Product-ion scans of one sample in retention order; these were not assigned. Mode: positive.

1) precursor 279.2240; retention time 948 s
m/e | 67.055 | 95.085 | 81.070 | 109.101 | 79.051 | 137.138 | 121.100 | 91.053 | 93.073 | 82.078 | 123.116 | 149.130 | 96.090 | 83.085 | 68.060 | 135.125 | 120.095 | 173.130 | 150.164
abundance | 1000 | 834 | 608 | 222 | 108 | 102 | 99 | 90 | 90 | 86 | 85 | 81 | 79 | 78 | 61 | 61 | 55 | 52 | 50

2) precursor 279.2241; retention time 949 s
m/e | 81.070 | 95.086 | 67.054 | 109.101 | 93.071 | 119.091 | 83.085 | 135.118 | 107.083 | 82.076 | 137.132 | 69.068 | 105.072 | 79.058 | 96.084 | 83.052 | 121.111
abundance | 1000 | 934 | 772 | 176 | 147 | 127 | 124 | 119 | 113 | 105 | 99 | 81 | 68 | 55 | 54 | 52 | 52

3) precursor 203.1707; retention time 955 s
m/e | 105.069 | 147.116 | 119.086 | 67.054 | 91.053 | 95.084 | 133.100 | 81.069 | 93.069 | 109.103 | 145.099 | 131.081 | 161.131 | 106.075 | 121.103 | 79.055 | 148.120 | 107.086 | 69.069 | 132.091 | 117.067 | 82.072
abundance | 1000 | 424 | 407 | 370 | 346 | 284 | 254 | 210 | 200 | 193 | 181 | 173 | 143 | 133 | 129 | 126 | 126 | 119 | 101 | 92 | 61 | 58

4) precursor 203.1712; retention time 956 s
m/e | 105.071 | 147.118 | 91.053 | 119.085 | 133.101 | 95.083 | 67.054 | 81.070 | 161.133 | 93.070 | 109.102 | 107.086 | 69.068 | 145.105 | 79.052 | 117.071 | 121.100 | 131.087 | 77.041 | 106.075 | 120.086 | 159.115
abundance | 1000 | 552 | 447 | 366 | 321 | 293 | 266 | 234 | 191 | 170 | 170 | 162 | 152 | 145 | 134 | 134 | 128 | 122 | 107 | 95 | 92 | 66

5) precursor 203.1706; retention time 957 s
m/e | 105.070 | 147.117 | 133.102 | 119.087 | 91.056 | 81.068 | 95.085 | 109.101 | 79.054 | 67.055 | 93.070 | 107.086 | 145.103 | 161.132 | 106.071 | 159.115 | 120.089 | 175.146 | 121.103 | 131.085 | 148.117 | 117.071
abundance | 1000 | 694 | 652 | 577 | 426 | 408 | 357 | 275 | 262 | 245 | 233 | 229 | 189 | 156 | 143 | 117 | 98 | 98 | 98 | 97 | 90 | 80

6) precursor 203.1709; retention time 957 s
m/e | 105.069 | 147.116 | 91.054 | 119.086 | 133.100 | 95.086 | 81.069 | 67.055 | 109.102 | 93.072 | 161.131 | 79.055 | 107.085 | 106.076 | 145.101 | 121.101 | 159.118 | 175.148 | 134.105 | 69.071 | 135.117 | 132.092
abundance | 1000 | 449 | 406 | 381 | 377 | 229 | 224 | 213 | 193 | 182 | 173 | 169 | 137 | 132 | 123 | 105 | 101 | 80 | 70 | 63 | 58 | 55

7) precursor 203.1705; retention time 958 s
m/e | 105.070 | 147.115 | 119.087 | 91.055 | 133.101 | 81.070 | 109.100 | 67.053 | 95.086 | 93.071 | 121.102 | 69.069 | 79.055 | 161.133 | 107.086 | 145.101 | 148.120 | 106.074 | 131.088 | 123.113 | 83.084 | 159.117
abundance | 1000 | 706 | 461 | 342 | 338 | 335 | 253 | 251 | 232 | 189 | 177 | 172 | 146 | 138 | 134 | 120 | 88 | 86 | 77 | 71 | 67 | 66

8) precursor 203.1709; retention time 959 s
m/e | 105.070 | 147.117 | 119.086 | 91.054 | 81.069 | 95.084 | 133.102 | 93.069 | 67.054 | 79.053 | 107.087 | 109.100 | 121.099 | 131.086 | 161.133 | 106.076 | 145.100 | 69.075 | 94.068 | 159.116 | 175.149 | 148.123
abundance | 1000 | 812 | 736 | 470 | 441 | 407 | 359 | 353 | 343 | 327 | 249 | 216 | 183 | 161 | 159 | 139 | 125 | 117 | 104 | 104 | 96 | 80

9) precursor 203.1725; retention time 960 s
m/e | 105.070 | 147.117 | 91.055 | 119.086 | 133.101 | 95.087 | 93.069 | 107.085 | 67.055 | 81.071 | 121.099 | 79.053 | 145.101 | 109.104 | 69.069 | 131.085 | 161.132 | 106.075 | 159.117 | 120.087 | 77.040 | 117.067
abundance | 1000 | 610 | 588 | 486 | 329 | 285 | 266 | 258 | 213 | 197 | 182 | 179 | 163 | 136 | 130 | 128 | 127 | 106 | 93 | 75 | 73 | 64

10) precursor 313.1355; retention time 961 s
m/e | 217.048 | 95.086 | 83.012 | 159.046 | 218.051 | 231.064 | 243.066 | 313.136 | 257.087 | 215.069 | 229.050 | 295.137 | 69.071 | 211.073 | 90.065 | 187.041 | 205.054 | 277.125 | 83.086 | 229.129 | 201.062 | 189.058
abundance | 1000 | 719 | 329 | 306 | 265 | 260 | 182 | 165 | 106 | 105 | 103 | 90 | 88 | 77 | 64 | 64 | 64 | 62 | 61 | 61 | 60 | 59

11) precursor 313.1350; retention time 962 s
m/e | 217.050 | 95.086 | 159.045 | 231.062 | 243.060 | 83.013 | 69.067 | 313.140 | 173.061 | 229.049 | 215.079 | 244.069 | 199.041 | 189.055 | 295.127 | 277.123 | 218.050 | 219.066 | 296.138 | 203.075 | 239.075 | 227.076
abundance | 1000 | 867 | 424 | 321 | 296 | 266 | 248 | 154 | 151 | 145 | 143 | 136 | 129 | 126 | 121 | 102 | 97 | 92 | 89 | 87 | 80 | 77

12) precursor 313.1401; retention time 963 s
m/e | 217.047 | 95.086 | 159.046 | 231.066 | 69.071 | 83.013 | 295.131 | 243.067 | 96.087 | 229.049 | 218.050 | 173.056 | 271.108 | 253.121 | 83.087 | 189.053 | 229.101 | 160.045 | 213.108 | 208.129 | 313.138 | 189.093
abundance | 1000 | 501 | 234 | 194 | 147 | 144 | 144 | 139 | 115 | 106 | 105 | 100 | 97 | 96 | 94 | 94 | 86 | 83 | 76 | 74 | 73 | 64

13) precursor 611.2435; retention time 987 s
m/e | 611.244 | 303.051 | 575.308 | 317.200
abundance | 1000 | 46 | 45 | 44

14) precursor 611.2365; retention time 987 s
m/e | 301.064
abundance | 1000

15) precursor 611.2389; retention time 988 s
m/e | 609.254 | 153.012 | 125.100
abundance | 1000 | 468 | 383

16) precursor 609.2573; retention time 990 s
m/e | 609.266 | 317.230 | 511.305
abundance | 1000 | 92 | 55

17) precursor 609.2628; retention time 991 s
m/e | 609.264 | 327.088 | 179.134
abundance | 1000 | 39 | 38

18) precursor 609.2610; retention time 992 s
m/e | 579.239
abundance | 1000

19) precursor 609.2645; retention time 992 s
m/e | 609.271
abundance | 1000

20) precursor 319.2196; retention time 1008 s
m/e | 177.090 | 191.107 | 245.152 | 213.126 | 189.089 | 137.062 | 217.121 | 171.075 | 175.077 | 178.099 | 143.085 | 244.144 | 259.167 | 69.072 | 246.155 | 203.118 | 151.079 | 199.111 | 185.098 | 173.100 | 157.061 | 231.135
abundance | 1000 | 365 | 269 | 218 | 204 | 203 | 203 | 188 | 144 | 143 | 134 | 134 | 131 | 125 | 118 | 116 | 114 | 113 | 110 | 108 | 99 | 90

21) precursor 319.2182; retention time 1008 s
m/e | 177.089 | 245.153 | 191.107 | 301.217 | 189.093 | 171.084 | 157.066 | 227.145 | 217.122 | 137.058 | 259.163 | 178.094 | 203.113 | 213.123 | 205.117 | 199.110 | 233.155 | 163.078 | 246.160 | 173.094 | 151.075 | 231.141
abundance | 1000 | 468 | 349 | 321 | 293 | 194 | 193 | 193 | 169 | 148 | 133 | 129 | 120 | 120 | 104 | 99 | 95 | 94 | 93 | 88 | 87 | 86

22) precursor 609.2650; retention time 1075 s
m/e | 609.263 | 608.235
abundance | 1000 | 44

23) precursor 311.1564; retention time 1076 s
m/e | 228.077 | 268.103 | 229.088 | 83.085 | 201.052 | 253.081 | 241.085 | 227.074 | 227.111 | 169.107 | 269.111 | 211.058 | 242.094
abundance | 1000 | 590 | 356 | 347 | 336 | 319 | 285 | 283 | 223 | 184 | 184 | 147 | 138

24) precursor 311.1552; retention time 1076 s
m/e | 268.105 | 228.080 | 227.070 | 229.083 | 83.084 | 201.055 | 242.086 | 241.085 | 69.070 | 269.103 | 253.087 | 183.078 | 145.059 | 214.069
abundance | 1000 | 911 | 639 | 595 | 560 | 519 | 430 | 419 | 381 | 309 | 223 | 182 | 175 | 168

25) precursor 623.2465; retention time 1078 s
m/e | 623.252 | 605.244 | 169.117 | 516.185 | 545.222 | 366.238
abundance | 1000 | 140 | 60 | 60 | 54 | 45

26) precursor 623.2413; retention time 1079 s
m/e | 623.247 | 605.258 | 531.213 | 606.248 | 607.246 | 109.073 | 299.193 | 603.469
abundance | 1000 | 146 | 69 | 62 | 51 | 49 | 43 | 42

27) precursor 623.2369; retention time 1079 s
m/e | 605.249 | 606.284 | 564.217 | 606.220 | 591.216 | 529.301 | 563.218
abundance | 1000 | 362 | 299 | 268 | 232 | 219 | 219

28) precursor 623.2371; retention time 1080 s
m/e | 623.244 | 605.258 | 606.260 | 606.618 | 595.316 | 71.048 | 563.209 | 545.221 | 588.526 | 607.345
abundance | 1000 | 203 | 77 | 51 | 47 | 45 | 43 | 41 | 41 | 41

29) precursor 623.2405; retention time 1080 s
m/e | 623.246 | 605.234 | 606.283 | 545.217 | 591.237 | 606.228 | 563.226 | 607.271 | 391.275 | 517.221 | 273.146
abundance | 1000 | 191 | 72 | 66 | 51 | 48 | 42 | 42 | 39 | 37 | 36

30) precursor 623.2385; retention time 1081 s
m/e | 605.245 | 577.252 | 606.235 | 563.210 | 109.100 | 545.218 | 607.225
abundance | 1000 | 426 | 391 | 267 | 252 | 205 | 194

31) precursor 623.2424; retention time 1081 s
m/e | 623.247 | 605.247 | 606.239 | 545.242 | 171.123 | 348.365 | 607.240
abundance | 1000 | 204 | 70 | 57 | 48 | 48 | 41

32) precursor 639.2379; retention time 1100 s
m/e | 639.241 | 621.257 | 622.280 | 579.377 | 500.255 | 580.231 | 552.225 | 595.250 | 480.206 | 159.121
abundance | 1000 | 131 | 102 | 79 | 62 | 62 | 57 | 55 | 51 | 49

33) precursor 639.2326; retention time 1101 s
m/e | 580.227 | 552.242 | 535.232 | 621.277 | 580.290 | 326.170 | 611.254
abundance | 1000 | 607 | 598 | 598 | 479 | 453 | 436

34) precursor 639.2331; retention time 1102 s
m/e | 552.262 | 621.223 | 622.250 | 579.225 | 621.304 | 260.217 | 595.260
abundance | 1000 | 987 | 581 | 529 | 510 | 316 | 316

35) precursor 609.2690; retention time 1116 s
m/e | 609.265 | 587.061 | 521.630 | 593.225
abundance | 1000 | 78 | 55 | 54

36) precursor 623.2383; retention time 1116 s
m/e | 605.237 | 606.241 | 356.217 | 545.212 | 573.217 | 295.146 | 547.197 | 621.228
abundance | 1000 | 615 | 193 | 180 | 180 | 154 | 135 | 130

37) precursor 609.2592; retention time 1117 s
m/e | 609.270 | 609.538 | 608.321
abundance | 1000 | 41 | 35

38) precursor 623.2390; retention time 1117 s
m/e | 623.246 | 605.235 | 606.241 | 607.246 | 545.215 | 605.413 | 546.244
abundance | 1000 | 348 | 135 | 68 | 62 | 41 | 39

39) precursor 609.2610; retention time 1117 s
m/e | 235.112 | 531.217 | 315.195 | 467.327
abundance | 1000 | 955 | 894 | 743

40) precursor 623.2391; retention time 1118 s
m/e | 605.243 | 606.243 | 545.219 | 573.211 | 607.251 | 546.219 | 621.260 | 564.232 | 529.213 | 606.378
abundance | 1000 | 443 | 176 | 165 | 112 | 107 | 94 | 75 | 72 | 66

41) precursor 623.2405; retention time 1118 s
m/e | 623.250 | 605.236 | 606.252 | 545.211 | 573.207 | 607.238 | 546.210 | 525.450 | 240.253 | 535.225 | 217.153 | 529.209 | 517.228 | 546.332 | 551.703
abundance | 1000 | 340 | 166 | 47 | 43 | 32 | 28 | 25 | 23 | 23 | 22 | 22 | 21 | 20 | 20

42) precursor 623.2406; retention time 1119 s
m/e | 605.239 | 606.241 | 545.225 | 573.226 | 529.317 | 591.212 | 607.235 | 574.174 | 510.186
abundance | 1000 | 442 | 198 | 172 | 121 | 111 | 94 | 73 | 69

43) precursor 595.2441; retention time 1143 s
m/e | 417.263 | 525.375
abundance | 1000 | 907

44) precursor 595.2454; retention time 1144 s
m/e | 595.254 | 95.093
abundance | 1000 | 25

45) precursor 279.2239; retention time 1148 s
m/e | 67.054 | 81.070 | 95.086 | 109.102 | 123.116 | 137.128 | 107.084 | 135.109 | 93.072 | 69.071 | 83.085 | 105.067 | 71.047 | 79.057 | 65.036 | 121.102 | 243.197 | 96.091 | 109.062 | 77.036 | 122.114 | 145.102
abundance | 1000 | 852 | 745 | 501 | 143 | 89 | 85 | 82 | 74 | 72 | 72 | 67 | 58 | 53 | 47 | 45 | 45 | 44 | 43 | 42 | 41 | 41

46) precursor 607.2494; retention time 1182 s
m/e | 607.252 | 547.234 | 534.806 | 548.247
abundance | 1000 | 150 | 57 | 53

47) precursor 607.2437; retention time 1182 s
m/e | 547.234 | 548.247 | 519.404 | 247.120 | 315.238 | 326.161 | 444.700
abundance | 1000 | 653 | 471 | 329 | 312 | 294 | 288

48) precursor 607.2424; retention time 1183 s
m/e | 607.250 | 547.237 | 513.164 | 548.241 | 579.284 | 393.390 | 185.090 | 549.536 | 519.248
abundance | 1000 | 160 | 55 | 52 | 44 | 44 | 41 | 39 | 38

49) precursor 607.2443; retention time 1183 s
m/e | 607.251 | 547.227 | 548.220 | 579.240 | 562.273 | 267.203 | 549.257
abundance | 1000 | 196 | 82 | 40 | 34 | 34 | 31

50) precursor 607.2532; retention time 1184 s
m/e | 607.252 | 547.225 | 548.231 | 547.296 | 553.561 | 519.231
abundance | 1000 | 189 | 73 | 49 | 33 | 31

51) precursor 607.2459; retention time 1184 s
m/e | 607.251 | 547.233 | 548.225 | 549.266 | 548.384
abundance | 1000 | 169 | 78 | 41 | 37

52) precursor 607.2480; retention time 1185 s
m/e | 607.257 | 547.221 | 547.301 | 548.222 | 432.805 | 259.208
abundance | 1000 | 233 | 80 | 58 | 33 | 31

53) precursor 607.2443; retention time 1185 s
m/e | 607.249 | 547.224 | 548.244 | 377.272
abundance | 1000 | 200 | 84 | 53

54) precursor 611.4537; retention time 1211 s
m/e | 609.266 | 611.453 | 592.253 | 591.241 | 335.252 | 259.201 | 333.241 | 577.207 | 241.118 | 95.085 | 261.219 | 550.194
abundance | 1000 | 293 | 199 | 194 | 176 | 93 | 89 | 88 | 81 | 72 | 66 | 62

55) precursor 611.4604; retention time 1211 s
m/e | 609.269 | 611.468 | 592.269 | 389.759 | 609.479 | 259.215 | 285.239 | 159.115 | 141.134 | 177.164 | 333.254 | 551.244 | 335.266 | 135.119 | 309.309 | 145.113 | 593.479 | 551.413 | 199.126 | 501.406
abundance | 1000 | 211 | 105 | 86 | 80 | 77 | 69 | 68 | 66 | 65 | 64 | 64 | 60 | 59 | 56 | 53 | 52 | 51 | 50 | 50

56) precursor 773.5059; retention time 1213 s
m/e | 611.466 | 612.467 | 335.256 | 259.203 | 333.236 | 773.515 | 613.459 | 755.530 | 261.227 | 241.197 | 737.507 | 260.209 | 756.675 | 424.823 | 215.173 | 385.278 | 95.085 | 611.041 | 614.469 | 623.447 | 659.436 | 689.466
abundance | 1000 | 593 | 394 | 322 | 301 | 194 | 124 | 106 | 92 | 79 | 72 | 66 | 66 | 65 | 61 | 54 | 53 | 52 | 52 | 52 | 52 | 52

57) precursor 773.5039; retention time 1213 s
m/e | 611.463 | 612.462 | 335.257 | 259.207 | 333.238 | 755.480 | 613.466 | 701.492 | 241.199 | 336.260 | 719.513 | 257.186 | 261.220 | 131.113 | 175.220 | 593.450 | 367.247 | 119.092 | 95.084 | 334.234 | 611.750 | 204.174
abundance | 1000 | 535 | 380 | 299 | 248 | 120 | 113 | 92 | 89 | 82 | 82 | 79 | 77 | 75 | 73 | 71 | 67 | 65 | 61 | 61 | 59 | 58

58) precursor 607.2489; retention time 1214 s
m/e | 607.242 | 591.245 | 548.238 | 571.481
abundance | 1000 | 148 | 77 | 74

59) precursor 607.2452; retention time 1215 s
m/e | 607.253 | 547.230 | 548.215 | 591.263
abundance | 1000 | 106 | 59 | 54

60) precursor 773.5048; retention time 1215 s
m/e | 611.468 | 612.471 | 335.258 | 773.513 | 259.206 | 333.241 | 613.471 | 593.446 | 755.507 | 719.574 | 184.071 | 499.310 | 243.215 | 501.344 | 260.208 | 755.609 | 737.489 | 199.149 | 325.275 | 738.500 | 109.104 | 191.185
abundance | 1000 | 377 | 300 | 208 | 187 | 182 | 157 | 104 | 91 | 75 | 74 | 56 | 53 | 52 | 52 | 52 | 51 | 50 | 48 | 48 | 47 | 47

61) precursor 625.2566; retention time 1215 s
m/e | 625.264 | 538.266 | 566.242 | 539.282 | 609.284 | 607.258 | 565.247 | 565.381 | 397.294 | 600.240
abundance | 1000 | 116 | 72 | 65 | 56 | 54 | 46 | 43 | 42 | 41

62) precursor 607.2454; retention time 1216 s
m/e | 607.249 | 547.231 | 548.297 | 591.291 | 484.831
abundance | 1000 | 78 | 59 | 55 | 50

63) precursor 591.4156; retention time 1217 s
m/e | 411.362 | 412.362 | 429.365 | 149.096 | 120.084
abundance | 1000 | 364 | 111 | 84 | 54

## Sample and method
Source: Eremophila willsii
MS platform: micrOTOF-Q II
Material: leaf extract
Setting: eremean
Phylogenetic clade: h12
Dataset: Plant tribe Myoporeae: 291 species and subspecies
